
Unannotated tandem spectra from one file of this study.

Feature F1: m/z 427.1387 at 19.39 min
353.1391 69
363.1196 75
378.1094 44
381.1331 999
382.1380 230
383.1458 70
409.1275 675
410.1333 206
411.1378 75
